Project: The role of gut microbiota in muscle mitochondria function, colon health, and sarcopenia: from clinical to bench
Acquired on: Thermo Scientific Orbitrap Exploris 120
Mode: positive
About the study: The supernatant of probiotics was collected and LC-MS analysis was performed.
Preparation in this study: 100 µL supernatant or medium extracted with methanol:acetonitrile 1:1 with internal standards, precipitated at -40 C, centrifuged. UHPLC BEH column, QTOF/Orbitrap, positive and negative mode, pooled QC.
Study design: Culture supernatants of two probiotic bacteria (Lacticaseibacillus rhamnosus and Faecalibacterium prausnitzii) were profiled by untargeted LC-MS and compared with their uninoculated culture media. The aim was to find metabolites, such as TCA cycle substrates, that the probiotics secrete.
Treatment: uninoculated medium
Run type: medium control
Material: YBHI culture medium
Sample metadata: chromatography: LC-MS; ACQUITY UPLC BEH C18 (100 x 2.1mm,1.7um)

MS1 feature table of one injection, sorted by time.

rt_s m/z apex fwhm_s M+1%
211 247.1 3.1e6 3 -
211 346.2 3.0e6 3 -
211 562.3 2.8e6 3 27
211 536.3 2.0e6 3 23
211 358.2 1.8e6 3 -
211 252.1 1.8e6 5 -
211 327.1 1.8e6 3 -
211 368.2 1.7e6 4 -
211 584.2 1.7e6 3 -
211 220.1 1.4e6 3 -
211 449.3 1.3e6 3 -
211 380.1 9.5e5 3 -
211 558.3 8.3e5 4 -
211 747.3 8.2e5 4 -
211 409.1 8.1e5 3 -
211 234.9 7.0e5 3 -
211 103.0 6.2e5 3 -
211 964.4 5.4e5 5 -
211 402.1 5.2e5 3 -
211 219.1 5.1e5 4 -
211 168.9 3.7e5 3 -
211 1116.1 3.2e5 6 -
212 118.1 3.6e6 22 -
212 197.1 2.8e6 3 -
212 198.1 1.7e6 3 -
212 203.1 1.4e6 4 -
212 712.3 1.3e6 3 36
212 525.2 8.1e5 3 -
212 643.8 7.4e5 3 -
212 953.5 7.3e5 3 -
212 638.4 7.3e5 3 -
212 1115.6 6.3e5 7 -
212 1074.5 5.4e5 3 -
212 336.2 4.9e5 3 -
212 794.4 3.2e5 11 -
212 1088.0 3.1e5 3 -
212 417.1 2.9e6 3 -
212 463.3 2.8e6 3 22
212 175.1 2.2e6 4 -
212 249.1 2.1e6 3 -
212 546.3 2.0e6 3 -
212 354.2 2.0e6 4 -
212 1052.5 1.9e6 3 44
212 340.1 1.3e6 4 -
212 361.2 1.2e6 3 -
212 568.2 1.2e6 3 -
212 269.1 7.6e5 5 -
212 300.2 7.6e5 4 -
212 316.2 7.2e5 3 -
212 537.8 6.5e5 5 -
212 225.1 6.1e5 4 -
212 393.2 5.6e5 4 -
212 439.1 4.8e5 3 -
212 953.0 4.6e5 3 -
212 648.3 3.9e5 9 -
212 74.3 3.3e5 3 -
213 204.1 2.5e6 3 -
213 352.2 8.2e5 5 -
213 971.5 8.0e5 3 -
213 971.0 7.1e5 3 62
213 527.3 5.7e5 4 -
213 717.3 5.5e5 4 58
213 490.2 3.5e5 7 -
213 725.4 3.2e5 5 66
213 825.4 3.0e5 3 -
213 632.3 2.9e5 7 -
213 739.3 2.6e5 5 -
213 180.1 2.6e5 4 -
214 292.2 2.9e6 4 -
214 1066.1 2.3e6 4 29
214 430.2 2.3e6 3 28
214 1065.6 1.9e6 4 72
214 359.2 1.8e6 4 -
214 1055.1 1.7e6 4 26
214 1054.6 1.3e6 4 63
214 144.1 1.3e6 3 -
214 436.2 1.0e6 3 -
214 1077.1 8.7e5 4 28
214 1076.6 8.3e5 4 73
214 452.2 8.0e5 3 31
214 549.2 7.9e5 3 -
214 1044.6 7.8e5 3 -
214 1043.6 7.1e5 3 -
214 497.3 6.7e5 9 35
214 214.1 5.7e5 7 -
214 521.3 4.9e5 4 38
214 511.3 4.0e5 3 -
214 299.1 4.0e5 5 -
214 663.3 4.0e5 5 -
214 367.1 3.9e5 7 -
214 676.8 3.7e5 3 -
214 652.4 3.4e5 6 -
214 83.1 3.1e5 3 -
214 684.3 2.9e5 3 -
214 654.8 2.9e5 5 -
214 76.0 3.2e6 3 -
214 847.9 2.8e6 3 47
214 836.9 2.6e6 3 46
214 848.4 2.6e6 3 27
214 837.4 2.4e6 3 24
214 583.3 2.4e6 3 -
214 826.5 1.8e6 3 32
214 826.0 1.7e6 3 61
214 603.3 1.7e6 2 -
214 314.1 1.5e6 5 -
214 858.9 9.3e5 3 66
214 625.3 9.3e5 4 -
214 559.3 9.1e5 4 -
214 1044.1 8.9e5 5 -
214 859.4 8.9e5 3 -
214 298.2 8.0e5 3 -
214 460.2 7.7e5 5 -
214 323.1 7.2e5 3 -
214 519.3 7.0e5 4 27
214 545.3 6.5e5 5 -
214 809.9 6.2e5 3 59
214 174.1 5.9e5 9 -
214 1119.5 5.4e5 3 110
214 882.9 4.9e5 9 -
214 303.1 4.9e5 5 -
214 1120.0 4.6e5 3 -
214 829.4 4.4e5 5 75
214 128.1 4.2e5 19 -
214 457.3 3.9e5 4 -
214 482.2 3.6e5 15 -
214 898.0 3.4e5 5 -
214 957.5 3.3e5 5 -
214 855.9 2.7e5 6 -
214 630.8 2.7e5 3 -
214 335.1 2.6e5 6 -
214 685.3 2.3e5 3 -
214 114.1 2.3e5 9 -
215 626.3 3.5e6 6 33
215 176.1 2.5e6 3 -
215 301.1 2.5e6 3 -
215 780.5 1.6e6 3 42
215 656.4 1.4e6 4 34
215 612.3 1.0e6 3 -
215 551.3 8.9e5 3 -
215 467.2 8.9e5 3 -
215 516.3 8.2e5 3 -
215 818.4 7.0e5 3 49
215 443.8 5.7e5 3 -
215 818.9 5.6e5 3 -
215 686.4 5.0e5 4 -
215 810.4 4.9e5 3 -
215 897.5 4.2e5 3 -
215 353.2 4.2e5 9 -
215 500.3 4.0e5 3 -
215 446.2 4.0e5 2 -
215 535.2 3.9e5 8 -
215 821.4 3.8e5 5 -
215 807.4 3.5e5 5 47
215 914.4 3.5e5 5 -
215 914.9 3.2e5 6 -
215 343.7 3.0e5 4 -
215 478.3 3.0e5 4 -
215 894.4 2.8e5 8 -
215 1151.6 2.4e5 6 -
216 278.2 3.7e6 3 -
216 610.3 2.3e6 4 27
216 759.4 1.5e6 3 43
216 588.3 1.4e6 5 -
216 697.3 1.0e6 3 39
216 210.0 8.9e5 3 -
216 886.5 8.5e5 5 51
216 468.3 8.4e5 5 -
216 781.3 7.5e5 3 51
216 993.5 5.9e5 4 -
216 796.4 5.0e5 4 -
216 666.3 3.9e5 5 -
216 70.1 3.7e5 21 -
216 661.7 3.6e5 5 -
216 796.9 3.5e5 4 -
216 682.4 2.6e5 7 -
216 898.1 2.3e5 5 -
216 416.2 2.2e6 5 -
216 196.1 2.2e6 3 -
216 637.3 2.2e6 4 -
216 311.1 1.4e6 3 22
216 903.4 1.3e6 5 58
216 149.0 1.2e6 3 -
216 75.0 9.1e5 3 -
216 659.3 8.1e5 5 36
216 769.4 6.5e5 5 -
216 543.3 5.4e5 3 -
216 1150.1 4.3e5 5 83
216 287.1 3.5e5 5 -
216 799.9 3.4e5 4 -
216 425.2 3.2e5 6 -
216 576.3 3.2e5 7 -
216 800.4 2.6e5 11 -
217 213.1 3.8e6 7 -
217 327.1 3.7e6 3 -
217 678.3 3.5e6 5 -
217 362.2 2.1e6 5 -
217 674.3 1.8e6 3 53
217 220.1 1.8e6 3 25
217 547.3 1.8e6 3 -
217 903.9 1.7e6 3 -
217 723.7 1.6e6 3 -
217 438.2 1.6e6 3 -
217 370.2 1.4e6 5 -
217 536.2 1.3e6 3 -
217 696.3 1.3e6 3 -
217 511.3 1.3e6 3 32
217 252.1 1.2e6 3 -
217 892.9 1.0e6 5 28
217 893.1 9.5e5 4 30
217 700.3 8.9e5 5 -
217 885.5 8.7e5 4 -
217 892.4 8.7e5 5 66
217 814.9 8.2e5 4 -
217 892.8 7.1e5 5 40
217 302.1 7.1e5 7 -
217 741.4 7.0e5 5 46
217 1150.6 6.4e5 5 -
217 242.1 5.8e5 4 -
217 652.8 5.7e5 3 -
217 1096.0 5.5e5 3 -
217 329.2 5.3e5 6 -
217 433.2 5.1e5 9 -
217 992.5 5.1e5 3 -
217 1095.5 4.9e5 3 66
217 343.1 4.6e5 4 -
217 992.0 3.9e5 4 -
217 1128.6 3.8e5 5 -
217 382.2 3.5e5 9 -
217 788.9 3.4e5 4 -
217 1128.1 3.3e5 3 80
217 816.4 3.2e5 3 -
217 705.4 3.2e5 5 -
217 194.1 2.8e5 15 -
217 845.4 2.6e5 11 -
217 551.8 2.3e5 5 -
218 451.2 3.5e6 3 20
218 429.2 3.1e6 3 -
218 310.2 1.7e6 5 -
218 1084.5 1.1e6 4 60
218 496.8 1.0e6 3 -
218 723.3 1.0e6 6 -
218 1085.0 9.5e5 5 39
218 211.1 8.5e5 3 -
218 885.8 8.5e5 5 -
218 325.1 8.2e5 3 -
218 724.0 8.0e5 4 -
218 803.9 7.2e5 3 -
218 886.1 7.1e5 4 -
218 804.4 6.9e5 3 -
218 351.2 6.2e5 3 -
218 380.1 5.8e5 3 -
218 893.8 5.1e5 6 -
218 793.4 5.0e5 4 -
218 192.1 4.4e5 9 -
218 257.1 3.5e5 6 -
218 408.2 3.4e5 7 -
218 991.5 3.2e5 5 -
218 1139.6 3.2e5 5 -
218 186.1 2.5e5 9 -
218 740.9 2.5e5 3 -
218 171.1 2.3e5 7 -
218 462.2 2.3e5 10 -
218 358.2 2.7e6 3 -
218 148.0 2.4e6 3 -
218 291.1 1.3e6 3 -
218 421.2 1.2e6 3 -
218 636.3 1.1e6 3 -
218 635.3 1.0e6 3 -
218 160.1 9.7e5 3 -
218 861.0 8.5e5 3 62
218 577.3 8.5e5 5 -
218 419.2 7.6e5 8 -
218 297.1 7.5e5 3 -
218 861.5 7.2e5 3 -
218 883.4 6.0e5 3 -
218 528.3 5.5e5 5 -
218 791.4 5.3e5 11 -
218 872.0 4.8e5 5 67
218 847.4 4.4e5 4 -
218 812.4 3.5e5 5 -
218 596.8 2.7e5 3 -
218 646.3 2.3e5 6 -
219 219.1 2.0e6 4 -
219 488.3 1.5e6 5 -
219 510.2 1.4e6 3 -
219 787.4 1.4e6 3 43
219 459.2 1.3e6 6 -
219 414.3 1.3e6 5 -
219 506.3 1.1e6 5 -
219 802.4 7.8e5 3 56
219 787.9 7.2e5 8 -
219 900.5 7.1e5 9 66
219 725.4 6.7e5 3 -
219 724.9 6.5e5 3 -
219 735.9 6.4e5 4 -
219 244.6 5.9e5 3 -
219 212.1 5.7e5 3 -
219 620.3 5.5e5 5 -
219 846.4 4.9e5 6 -
219 736.4 4.4e5 3 -
219 188.2 4.1e5 14 -
219 641.4 3.5e5 5 -
219 809.4 3.2e5 4 -
220 931.4 3.2e6 3 51
220 714.4 3.2e6 4 37
220 549.3 2.4e6 3 30
220 493.2 2.2e6 3 -
220 558.3 1.5e6 2 -
220 658.4 1.4e6 6 -
220 654.3 1.0e6 3 -
220 573.1 9.2e5 3 -
220 707.3 6.9e5 2 -
220 499.2 6.3e5 3 -
220 273.1 6.2e5 7 -
220 215.1 6.1e5 5 -
220 909.4 5.9e5 5 -
220 1070.5 5.8e5 3 -
220 798.4 4.5e5 3 -
220 1070.0 4.5e5 5 77
220 523.2 3.8e5 3 -
220 264.1 3.8e5 9 -
220 530.3 2.6e5 13 -
220 88.0 3.2e6 3 -
220 272.2 1.6e6 3 -
220 624.4 1.6e6 5 -
220 384.2 1.1e6 6 -
220 75.5 1.1e6 3 -
220 502.3 1.0e6 4 -
220 454.3 1.0e6 3 -
220 355.2 9.3e5 3 -
220 155.0 8.1e5 2 -
220 437.2 7.4e5 5 -
220 177.0 7.0e5 3 -
220 424.2 6.9e5 10 -
220 1033.0 6.6e5 3 -
220 1033.5 6.2e5 3 -
220 592.3 5.7e5 3 -
220 84.0 3.4e5 7 -
220 193.1 2.8e5 3 -
220 1104.5 2.3e5 6 -
221 582.3 3.6e6 3 32
221 486.3 3.1e6 3 27
221 997.5 2.7e6 4 56
221 183.1 2.5e6 3 -
221 357.2 1.3e6 2 -
221 335.1 1.1e6 4 32
221 241.1 8.5e5 5 -
221 508.2 8.2e5 3 -
221 397.2 6.5e5 7 -
221 467.2 6.4e5 4 -
221 771.3 4.6e5 5 -
221 727.4 3.5e5 7 -
221 277.1 3.5e5 5 -
221 71.4 3.3e5 3 -
221 1079.1 2.9e5 6 -
221 75.6 2.8e5 3 -
221 797.4 2.4e5 4 -
222 411.2 2.7e6 3 25
222 187.1 2.5e6 4 -
222 690.3 2.2e6 4 -
222 593.3 2.1e6 3 31
222 178.1 1.8e6 4 -
222 338.2 1.2e6 3 -
222 311.1 1.2e6 3 -
222 309.1 1.1e6 3 -
222 282.1 9.8e5 7 -
222 205.1 8.6e5 4 -
222 332.2 7.0e5 5 -
222 888.5 5.0e5 3 -
222 836.9 4.6e5 5 43
222 74.1 4.4e5 3 -
222 1046.5 4.2e5 7 -
222 609.3 4.2e5 5 -
222 655.3 4.1e5 7 -
222 95.1 4.0e5 3 -
222 654.8 3.7e5 4 -
222 267.1 3.5e5 3 -
222 712.3 3.4e5 4 -
222 870.4 3.4e5 9 -
222 1032.5 3.1e5 5 -
222 500.2 2.5e5 4 -
222 597.3 3.1e6 3 29
222 398.2 3.1e6 4 14
222 415.2 1.9e6 4 -
222 877.4 1.7e6 3 11
222 619.3 1.2e6 3 -
222 293.1 9.5e5 3 -
222 1035.5 9.4e5 5 49
222 634.4 8.1e5 3 -
222 418.3 7.7e5 3 -
222 884.5 7.4e5 3 -
222 833.9 7.2e5 5 -
222 570.4 7.0e5 3 -
222 842.4 6.7e5 4 62
222 545.2 5.1e5 3 -
222 818.4 4.9e5 3 54
222 1025.5 4.7e5 3 -
222 759.4 4.0e5 5 -
222 754.9 3.9e5 3 -
222 744.4 3.5e5 4 -
